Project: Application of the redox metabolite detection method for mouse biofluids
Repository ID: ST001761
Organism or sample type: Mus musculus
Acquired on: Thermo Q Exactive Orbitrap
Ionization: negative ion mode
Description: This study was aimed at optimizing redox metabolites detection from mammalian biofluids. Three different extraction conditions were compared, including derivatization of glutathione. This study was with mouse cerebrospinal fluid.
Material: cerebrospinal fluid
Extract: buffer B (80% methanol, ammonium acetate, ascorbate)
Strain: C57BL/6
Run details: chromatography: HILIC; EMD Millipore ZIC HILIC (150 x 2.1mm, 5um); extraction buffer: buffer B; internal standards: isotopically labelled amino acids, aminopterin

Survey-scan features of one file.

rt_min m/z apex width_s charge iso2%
10.16 292.003 3.8e4 24 - -
10.16 307.968 2.3e4 11 - -
10.16 125.036 2.3e4 11 - -
10.16 159.103 2.2e4 20 - -
10.16 167.038 2.0e4 21 - -
10.16 152.981 2.0e4 26 - -
10.16 260.006 1.9e4 7 - -
10.16 123.020 1.7e4 9 - -
10.16 268.924 1.7e4 15 - -
10.18 231.051 7.7e4 14 - -
10.20 173.958 6.2e4 61 - -
10.20 226.031 5.2e4 18 - -
10.20 296.087 3.6e4 10 - -
10.20 400.869 2.3e4 15 - -
10.20 197.958 2.2e4 46 - -
10.20 306.897 2.1e4 34 - -
10.20 239.140 2.1e4 20 - -
10.20 312.901 1.9e4 5 - -
10.20 245.030 1.7e4 21 - -
10.24 262.908 7.2e4 47 - -
10.24 194.940 3.5e4 76 - -
10.24 250.948 3.1e4 39 - -
10.24 134.973 3.0e4 53 - -
10.24 224.028 2.6e4 7 - -
10.24 360.888 2.5e4 20 - -
10.27 169.087 4.5e4 29 - -
10.27 144.030 2.0e4 9 - -
10.29 310.878 2.4e4 45 - -
10.31 279.053 9.0e4 4 - -
10.31 294.904 5.2e4 40 - -
10.31 328.879 5.1e4 59 - -
10.31 394.965 3.1e4 4 - -
10.31 312.914 2.7e4 13 - -
10.31 256.890 2.3e4 34 - -
10.33 241.035 3.1e4 32 - -
10.35 258.921 6.3e4 82 - -
10.35 280.904 2.7e4 9 - -
10.35 188.020 2.6e4 31 - -
10.35 123.045 1.9e4 22 - -
10.35 166.957 1.9e4 22 - -
10.35 209.030 1.8e4 42 - -
10.35 314.886 1.8e4 13 - -
10.38 134.047 4.7e4 9 - -
10.38 238.889 2.1e4 23 - -
10.38 172.970 2.0e4 39 - -
10.42 269.013 6.4e4 13 - -
10.42 336.899 2.7e4 27 - -
10.42 197.155 1.9e4 11 - -
10.42 347.040 1.7e4 13 - -
10.42 97.030 1.7e4 35 - -
10.42 432.897 1.7e4 8 - -
10.44 275.125 5.8e4 10 - -
10.46 326.932 4.8e4 19 - -
10.46 127.004 4.6e4 31 - -
10.46 176.028 2.8e4 11 - -
10.46 124.020 2.5e4 15 - -
10.46 309.005 2.4e4 9 - -
10.46 112.999 2.3e4 70 - -
10.46 170.991 2.1e4 15 - -
10.46 249.026 1.9e4 13 - -
10.46 292.891 1.9e4 18 - -
10.46 167.038 1.8e4 11 - -
10.46 220.968 1.7e4 7 - -
10.46 310.902 1.7e4 17 - -
10.46 173.118 1.6e4 13 - -
10.48 366.925 1.9e4 22 - -
10.49 145.012 6.7e4 22 - -
10.49 254.944 6.2e4 17 - -
10.49 442.944 2.1e4 15 - -
10.49 260.929 2.0e4 7 - -
10.49 153.031 1.9e4 31 - -
10.49 128.997 1.8e4 9 - -
10.49 164.035 1.7e4 20 - -
10.49 305.071 1.6e4 11 - -
10.51 398.980 6.6e4 19 - -
10.53 86.025 1.3e5 18 - -
10.53 238.979 7.3e4 19 - -
10.53 102.020 6.8e4 15 - -
10.53 320.916 5.1e4 18 - -
10.53 228.013 4.5e4 13 - -
10.53 360.908 3.2e4 16 - -
10.53 449.988 2.7e4 8 - -
10.53 232.961 2.3e4 22 - -
10.53 414.944 2.2e4 13 - -
10.53 279.981 2.1e4 9 - -
10.53 151.051 1.7e4 13 - -
10.55 376.998 6.5e4 14 - -
10.57 174.004 9.4e4 15 - -
10.57 130.015 8.8e4 15 - -
10.57 304.068 8.7e4 14 - -
10.57 206.031 8.1e4 15 - -
10.57 112.004 8.0e4 15 - -
10.57 420.962 7.9e4 18 - -
10.57 280.978 6.7e4 13 - -
10.57 304.950 5.4e4 19 - -
10.57 193.035 5.2e4 18 - -
10.57 406.903 4.5e4 21 1 -
10.57 140.012 4.3e4 13 - -
10.57 185.020 4.2e4 20 - -
10.57 158.010 3.8e4 15 - -
10.57 195.986 3.6e4 13 - -
10.57 372.057 3.3e4 18 - -
10.57 309.174 3.0e4 9 - -
10.57 428.006 2.5e4 13 - -
10.57 151.997 2.4e4 13 - -
10.57 221.182 2.3e4 12 - -
10.57 330.047 2.2e4 10 - -
10.57 198.004 2.0e4 13 - -
10.57 406.024 2.0e4 13 - -
10.57 436.926 1.9e4 7 - -
10.57 173.046 1.9e4 15 - -
10.57 236.988 1.8e4 11 - -
10.57 238.966 1.6e4 9 - -
10.59 244.046 2.9e4 19 - -
10.60 260.960 3.9e4 19 - -
10.60 394.965 3.5e4 5 - -
10.60 390.951 3.3e4 12 - -
10.60 272.041 3.0e4 5 - -
10.60 313.931 2.6e4 12 - -
10.60 163.025 2.3e4 24 - -
10.64 333.059 5.3e4 11 - -
10.64 199.989 2.4e4 20 - -
10.64 166.051 2.0e4 96 - -
10.64 208.968 2.0e4 11 - -
10.64 130.087 2.0e4 15 - -
10.67 168.976 1.0e5 13 - -
10.67 151.076 2.4e4 110 - -
10.67 166.044 2.1e4 71 - -
10.67 158.944 2.0e4 11 - -
10.67 239.202 2.0e4 25 - -
10.67 346.987 1.8e4 7 - -
10.67 125.061 1.8e4 22 - -
10.67 94.984 1.8e4 9 - -
10.67 166.023 1.7e4 48 - -
10.67 368.969 1.7e4 12 - -
10.71 177.004 1.2e5 28 - -
10.71 217.035 1.1e5 18 - -
10.71 450.972 4.6e4 14 - -
10.71 153.092 2.5e4 35 - -
10.71 125.097 2.1e4 57 - -
10.71 321.047 2.0e4 13 - -
10.71 320.063 1.9e4 13 - -
10.71 223.076 1.9e4 8 - -
10.71 221.118 1.8e4 6 - -
10.75 146.994 4.2e4 13 - -
10.75 88.988 3.1e4 11 - -
10.75 134.047 2.7e4 9 - -
10.75 211.134 2.2e4 37 - -
10.75 174.947 2.2e4 11 - -
10.75 358.956 2.1e4 18 - -
10.77 428.990 5.2e4 17 - -
10.77 363.002 1.9e4 10 - -
10.78 407.008 9.1e4 10 - -
10.78 96.977 8.7e4 13 - -
10.78 268.989 3.9e4 11 - -
10.78 78.959 3.7e4 66 - -
10.78 169.087 3.6e4 66 - -
10.78 167.038 2.2e4 68 - -
10.78 112.040 2.2e4 20 - -
10.78 207.139 2.0e4 42 - -
10.78 225.186 1.9e4 25 - -
10.78 444.955 1.8e4 10 - -
10.80 395.064 2.1e4 19 - -
10.82 104.035 1.0e5 7 - -
10.82 135.034 9.3e4 15 - -
10.82 392.016 8.9e4 13 - -
10.82 388.966 7.3e4 19 - -
10.82 209.019 5.9e4 18 - -
10.82 262.972 5.5e4 19 - -
10.82 348.956 5.1e4 27 - -
10.82 72.993 4.6e4 31 - -
10.82 244.962 4.3e4 27 - -
10.82 326.974 4.2e4 20 - -
10.82 458.988 3.4e4 9 - -
10.82 326.961 3.3e4 19 - -
10.82 201.002 3.3e4 24 - -
10.82 163.113 2.8e4 56 - -
10.82 726.956 2.7e4 18 - -
10.82 244.970 2.6e4 17 - -
10.82 108.046 2.3e4 20 - -
10.82 249.171 2.3e4 8 - -
10.82 235.014 2.0e4 4 - -
10.82 166.015 1.8e4 60 - -
10.82 135.072 1.7e4 11 - -
10.86 474.964 8.7e4 13 1 -
10.86 452.982 6.8e4 12 1 -
10.86 88.988 6.7e4 13 - -
10.86 228.984 6.1e4 20 - -
10.86 250.978 5.1e4 31 - -
10.86 394.966 4.7e4 7 - -
10.86 154.996 3.3e4 11 - -
10.86 437.006 2.8e4 15 1 -
10.86 502.965 2.6e4 24 - -
10.86 123.056 2.4e4 91 - -
10.86 96.009 2.4e4 13 - -
10.86 213.143 2.4e4 9 - -
10.86 199.134 2.2e4 24 - -
10.86 578.960 2.1e4 13 - -
10.86 166.066 2.0e4 53 - -
10.86 152.927 1.9e4 13 - -
